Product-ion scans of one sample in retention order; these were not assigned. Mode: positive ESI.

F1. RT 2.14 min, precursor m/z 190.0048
strong (>30%): 84.961
medium (5-30%): 97.969 99.043 100.942 102.969 105.033 116.964 125.990 136.955 136.974 137.019 142.968 144.001 144.960 155.106 161.019 162.969 181.039

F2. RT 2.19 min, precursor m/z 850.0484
strong (>30%): 808.001
medium (5-30%): 144.957 155.004 167.936 228.905 319.931 335.950 357.948 543.951 544.952 563.959 675.978 807.910 809.000
weak (<5%): 230.927 263.952 320.935 341.895

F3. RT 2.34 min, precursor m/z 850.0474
strong (>30%): 808.009 809.006
medium (5-30%): 161.033 164.959 174.994 183.954 210.957 228.910 233.985 236.955 245.940 246.925 297.966 360.937 480.716 503.948 675.984 850.043

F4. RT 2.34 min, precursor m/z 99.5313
strong (>30%): 76.015 79.017 83.050 94.028 97.027
medium (5-30%): 76.098 80.990

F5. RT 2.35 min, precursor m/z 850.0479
strong (>30%): 808.000
medium (5-30%): 227.928 234.970 245.938 254.968 299.922 319.932 329.978 330.003 419.360 471.962 563.957 583.958 636.268 660.478 675.970 808.989 810.006

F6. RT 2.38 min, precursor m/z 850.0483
strong (>30%): 808.008
medium (5-30%): 91.037 153.986 158.001 186.078 197.168 248.917 283.994 339.938 348.916 392.833 533.952 635.963 675.983 694.001 799.257 807.900 809.002

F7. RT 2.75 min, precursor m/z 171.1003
strong (>30%): 171.100
medium (5-30%): 79.053 95.086 97.068 107.086 110.067 111.076 124.086 125.096 127.075 132.049 135.082 141.093 142.069 147.068 153.090 156.093 159.038

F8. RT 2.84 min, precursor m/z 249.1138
strong (>30%): 117.071 249.113
medium (5-30%): 83.104 85.029 109.029 115.054 125.064 127.028 145.102 162.072 189.093 190.094 195.033 208.099 213.046 214.095 217.083 217.143

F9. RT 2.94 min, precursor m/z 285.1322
strong (>30%): 285.131
medium (5-30%): 93.069 95.048 99.078 105.072 123.081 127.078 128.069 129.069 141.094 147.083 161.132 177.006 187.063 224.096 231.141 234.161 269.137

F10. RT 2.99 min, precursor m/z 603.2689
strong (>30%): 227.061 245.071 263.081 415.166
medium (5-30%): 153.023 171.034 209.050 416.170 433.175
weak (<5%): 165.023 189.045 191.039 210.054 228.064 246.074 264.085 281.091 417.172

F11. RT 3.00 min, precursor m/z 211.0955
strong (>30%): 105.033 149.062 211.095
medium (5-30%): 77.036 97.065 119.085 133.100 142.983 161.094 168.071 193.081 193.123 195.109 197.052
weak (<5%): 125.094 137.100 163.030 195.144

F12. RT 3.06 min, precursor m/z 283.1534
strong (>30%): 283.155
medium (5-30%): 91.054 93.071 95.053 97.100 99.045 105.068 109.103 121.062 138.090 179.107 217.079 223.134 237.106 251.129 253.084 262.119 263.177

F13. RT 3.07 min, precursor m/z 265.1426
strong (>30%): 265.144
medium (5-30%): 81.070 99.045 105.072 133.109 148.056 209.123 229.163
weak (<5%): 85.059 120.058 129.067 156.110 170.799 173.124 180.057 226.075 231.113 244.113

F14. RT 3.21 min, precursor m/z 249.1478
strong (>30%): 249.147
medium (5-30%): 77.034 95.049 105.069 106.030 107.050 111.080 127.060 151.080 161.099 165.046 189.146 211.065 222.097 230.104 233.079 233.138 235.076

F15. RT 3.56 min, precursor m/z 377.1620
strong (>30%): 258.103
medium (5-30%): 105.034 160.991 179.003 197.013 197.083 206.089 215.023
weak (<5%): 117.001 171.034 189.046 209.068 258.061 259.106 260.102 277.078 295.085 313.098

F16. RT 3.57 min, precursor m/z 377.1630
strong (>30%): 258.103
medium (5-30%): 105.034 160.992 179.003 197.013 197.085 206.090 215.023 295.086
weak (<5%): 117.003 173.048 191.061 198.016 209.070 259.106 260.100 277.076 313.099

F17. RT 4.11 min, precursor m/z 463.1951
strong (>30%): 463.193
medium (5-30%): 125.096 233.080 243.095 460.259 461.239
weak (<5%): 85.027 94.075 96.058 123.074 124.084 143.035 157.062 189.128 196.090 200.097 213.080 424.285

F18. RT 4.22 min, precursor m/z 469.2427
strong (>30%): 469.242
medium (5-30%): 111.081 261.110 467.258
weak (<5%): 93.075 95.083 119.086 175.152 179.003 255.138 294.155 295.172 348.122 384.271 395.184 408.291 431.322 445.314

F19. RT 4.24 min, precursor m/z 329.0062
strong (>30%): 98.984
medium (5-30%): 95.085 105.034 107.086 109.103 121.101 149.059 169.123 174.994 176.989
weak (<5%): 79.053 80.974 116.993 137.132 145.100 253.002 265.218 313.208

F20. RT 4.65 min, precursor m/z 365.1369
strong (>30%): 365.141
medium (5-30%): 93.069 101.995 111.081 121.099 157.083 161.130 167.078 194.999 203.060 211.099 221.079 249.143 259.092 323.151 345.237
weak (<5%): 194.022 351.205

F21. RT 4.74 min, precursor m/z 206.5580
strong (>30%): 105.034
medium (5-30%): 77.038 95.050 160.990 161.995 197.013 204.054
weak (<5%): 106.038 111.086 119.088 127.986 141.092 147.117 150.982 166.001 170.097 178.999 181.097

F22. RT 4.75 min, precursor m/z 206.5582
strong (>30%): 105.034
medium (5-30%): 77.039 147.986 159.196 160.992 179.003 186.048 195.056 197.014
weak (<5%): 81.033 104.924 163.018 179.117 193.019 196.125 198.020 202.014 204.058

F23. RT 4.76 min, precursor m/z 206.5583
strong (>30%): 105.034
medium (5-30%): 106.036 179.003 196.124 197.015
weak (<5%): 93.001 109.102 125.980 129.103 133.104 141.024 145.106 160.992 165.052 165.997 195.051 198.038 203.021

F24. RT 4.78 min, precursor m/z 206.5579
strong (>30%): 105.033 179.004
medium (5-30%): 75.025 95.050 99.042 106.007 106.042 117.954 137.985 147.984 160.991 165.072 165.994 180.004 189.030 197.012 198.021 201.023

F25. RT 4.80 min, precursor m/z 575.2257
strong (>30%): 261.112 337.105
medium (5-30%): 125.098 153.092 205.092 262.113 338.109
weak (<5%): 117.000 144.097 151.044 151.080 272.161 283.949 305.186 311.122 386.735 387.231 435.196

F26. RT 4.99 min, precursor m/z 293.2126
strong (>30%): 293.209
medium (5-30%): 81.065 95.046 115.006 128.989 133.100 136.081 153.133 156.985 158.973 167.147 207.172 210.103 216.081 253.142 258.995 275.192 291.196

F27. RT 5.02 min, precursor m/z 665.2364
strong (>30%): 337.105 351.121
medium (5-30%): 338.109 352.127
weak (<5%): 81.070 123.080 130.059 179.109 234.145 235.168 273.132 320.305 353.143 383.179 509.328 629.268 662.397 663.378

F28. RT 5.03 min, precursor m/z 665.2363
strong (>30%): 337.106 351.121 352.127
medium (5-30%): 338.118 339.118 663.399
weak (<5%): 129.069 217.142 241.142 279.137 280.158 311.103 325.090 335.125 354.675 355.235 391.141 441.813

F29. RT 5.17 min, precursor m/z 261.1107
strong (>30%): 261.114
medium (5-30%): 99.081 109.997 115.053 126.095 144.903 145.062 151.076 159.012 170.080 179.143 187.075 193.038 209.050 211.002 211.171 212.147 219.020

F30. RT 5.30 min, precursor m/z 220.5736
strong (>30%): 105.032 160.991 179.003 197.015
medium (5-30%): 77.033 91.052 123.046 123.083 126.029 149.002 150.132 159.040 170.994 195.075 195.112 212.986 215.027 219.048

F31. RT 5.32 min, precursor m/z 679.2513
strong (>30%): 337.107 365.139
medium (5-30%): 338.112 366.137
weak (<5%): 149.096 157.110 171.070 173.012 337.231 365.249 366.093 369.173 436.820 454.199 462.305 659.520 677.352 677.410

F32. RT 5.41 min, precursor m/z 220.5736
strong (>30%): 105.033 215.024
medium (5-30%): 77.039 81.034 106.036 117.000 147.983 160.990 165.993 179.007 180.007 197.014 209.067 218.075
weak (<5%): 159.947 200.064 201.988 206.097

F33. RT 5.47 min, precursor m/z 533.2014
strong (>30%): 105.034 163.077 362.129
medium (5-30%): 149.060 160.992 179.003 197.013 215.024 301.110 363.132 399.115 503.138
weak (<5%): 77.038 99.081 106.036 164.080 381.102 521.151

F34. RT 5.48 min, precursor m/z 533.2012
strong (>30%): 105.033 362.129
medium (5-30%): 160.992 163.076 179.002 197.012 215.025 301.110 363.132 399.114 503.136
weak (<5%): 77.038 106.036 149.058 164.081 381.102 504.146 521.143

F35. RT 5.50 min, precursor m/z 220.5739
strong (>30%): 105.034
medium (5-30%): 77.039 106.038 160.989 163.077 179.001 197.012 209.067 215.026
weak (<5%): 95.046 116.982 116.998 132.980 133.014 149.989 210.140 213.041 216.029

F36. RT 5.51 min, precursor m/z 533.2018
strong (>30%): 105.034 362.129
medium (5-30%): 160.992 163.076 179.003 197.013 215.024 301.110 363.132 399.111 503.139 521.153
weak (<5%): 106.038 164.082 319.049 381.099 504.140 522.150

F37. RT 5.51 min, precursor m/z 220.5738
strong (>30%): 105.033
medium (5-30%): 77.038 106.038 160.990 163.077 168.007 179.002 197.013 215.026
weak (<5%): 95.049 107.042 109.104 154.985 165.019 181.005 201.996 209.023 210.137

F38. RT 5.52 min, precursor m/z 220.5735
strong (>30%): 105.034
medium (5-30%): 77.040 135.084 160.992 163.076 179.004 197.010 215.023
weak (<5%): 81.031 106.038 135.116 142.974 148.077 164.081 171.976 180.005 184.105 198.146

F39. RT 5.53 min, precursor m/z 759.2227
strong (>30%): 179.003 435.091 437.086
medium (5-30%): 105.033 160.991 163.075 197.014 215.025 319.050 365.139 381.105 399.113 400.117 417.079 436.097
weak (<5%): 133.090 301.043 757.465

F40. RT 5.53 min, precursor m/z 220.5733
strong (>30%): 105.035 215.025
medium (5-30%): 77.038 103.852 106.037 120.064 163.076 178.997 196.991 197.013 218.072
weak (<5%): 95.049 124.988 134.996 155.002 164.019 180.008 198.014

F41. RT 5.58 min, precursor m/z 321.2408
strong (>30%): 321.241
medium (5-30%): 84.089 86.107 97.100 113.962 121.101 125.092 148.915 164.081 181.054 193.158 208.966 231.057 265.116 303.233 305.244 319.191 319.218

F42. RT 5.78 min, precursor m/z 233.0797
strong (>30%): 233.080
medium (5-30%): 77.040 84.956 99.030 107.087 147.007 149.130 155.082 160.990 164.966 179.002 181.041 188.097 195.114 210.029
weak (<5%): 170.949

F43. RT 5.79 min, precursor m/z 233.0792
strong (>30%): 233.077
medium (5-30%): 82.027 97.063 120.094 127.007 131.006 133.094 160.978 166.982 168.041 179.010 181.080 187.045 188.123 191.164 215.166

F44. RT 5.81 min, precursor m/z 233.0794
strong (>30%): 233.078
medium (5-30%): 79.054 121.100 123.084 125.060 137.050 147.082 149.146 152.154 179.001 199.062 201.102 216.016 217.072

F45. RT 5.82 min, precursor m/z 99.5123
strong (>30%): 76.017 87.508 88.005 88.027 97.510

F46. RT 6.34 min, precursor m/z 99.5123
strong (>30%): 88.005 97.010
medium (5-30%): 77.999 83.999 93.056 96.009

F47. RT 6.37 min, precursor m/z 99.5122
strong (>30%): 88.003 97.010
medium (5-30%): 78.998 79.993 86.993 96.011 98.009

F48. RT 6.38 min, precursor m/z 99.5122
strong (>30%): 88.004 97.010
medium (5-30%): 87.003 88.028 93.998 96.011 97.033 98.004

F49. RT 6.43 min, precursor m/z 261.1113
strong (>30%): 261.108
medium (5-30%): 97.103 113.061 125.064 126.046 137.970 147.081 157.016 161.134 187.134 218.157 225.962 252.929 257.053
weak (<5%): 245.105

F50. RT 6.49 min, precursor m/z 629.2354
strong (>30%): 629.239
medium (5-30%): 89.059 133.087 261.115 370.190 409.125
weak (<5%): 105.031 119.084 123.040 181.125 185.061 249.113 275.173 496.343 497.162 511.311 611.487 624.446

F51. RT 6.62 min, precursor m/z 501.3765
strong (>30%): 501.377
medium (5-30%): 111.116 172.103 436.184
weak (<5%): 81.070 89.059 123.041 123.122 160.987 175.150 252.985 265.235 283.025 290.950 358.008 387.911 397.240 499.309

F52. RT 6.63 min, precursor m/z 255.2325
strong (>30%): 81.074 95.081 97.066 97.102 101.063 109.969 111.082 111.123 121.098 123.073 132.945 135.119 139.111 149.136 157.122 163.149 181.121 237.226

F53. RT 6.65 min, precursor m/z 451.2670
strong (>30%): 451.270
medium (5-30%): 79.053 81.075 105.068 107.084 133.083 167.000 169.102 200.113 229.211 285.025 321.218 355.057 387.329 389.310 401.740 434.325 447.357

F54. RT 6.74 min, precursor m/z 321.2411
strong (>30%): 321.243
medium (5-30%): 79.055 83.050 97.066 116.985 147.010 179.142 208.990 215.020 219.968 228.944 231.903 257.072 277.224 277.929 289.157 299.048 319.145

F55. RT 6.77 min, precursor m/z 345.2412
strong (>30%): 105.035 163.074 164.081 345.246
medium (5-30%): 89.063 95.087 123.079 161.137 163.018 185.882 192.996 225.012 239.062 247.095 257.101 267.270 280.909 323.762

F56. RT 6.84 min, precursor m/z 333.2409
strong (>30%): 149.060 333.236
medium (5-30%): 86.104 105.032 117.071 135.060 135.978 140.968 149.102 166.052 167.977 175.997 195.067 252.088 266.913 311.161 313.073 313.298

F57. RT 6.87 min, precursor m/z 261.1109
strong (>30%): 261.108
medium (5-30%): 95.084 105.071 115.965 116.972 119.958 125.967 135.956 138.111 155.093 191.903 200.987 215.878 236.103 238.885 243.887 254.908 257.883

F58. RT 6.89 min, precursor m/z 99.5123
strong (>30%): 88.004 97.009 98.008
medium (5-30%): 78.998 87.940 89.001 96.009 97.058
weak (<5%): 77.997

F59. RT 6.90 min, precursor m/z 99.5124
strong (>30%): 97.010
medium (5-30%): 79.001 79.995 83.995 87.967 88.006 89.005 89.027 94.030 98.009
weak (<5%): 78.987

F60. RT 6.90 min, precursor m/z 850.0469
strong (>30%): 808.006
medium (5-30%): 117.072 203.091 227.928 232.920 245.937 246.925 297.932 335.253 337.946 365.139 543.964 563.966 655.982 675.993 695.993 809.011 850.036

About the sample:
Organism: Homo sapiens
Mass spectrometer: maXis
Clinical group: rotavirus vaccine responder
Treatment: antibiotic use: Never
Material: stool
Extract: 90% ethanol
Cesarean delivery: No
Project: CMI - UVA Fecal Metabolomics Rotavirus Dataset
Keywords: CMI, GNPS, Fecal, Metabolomics
Repository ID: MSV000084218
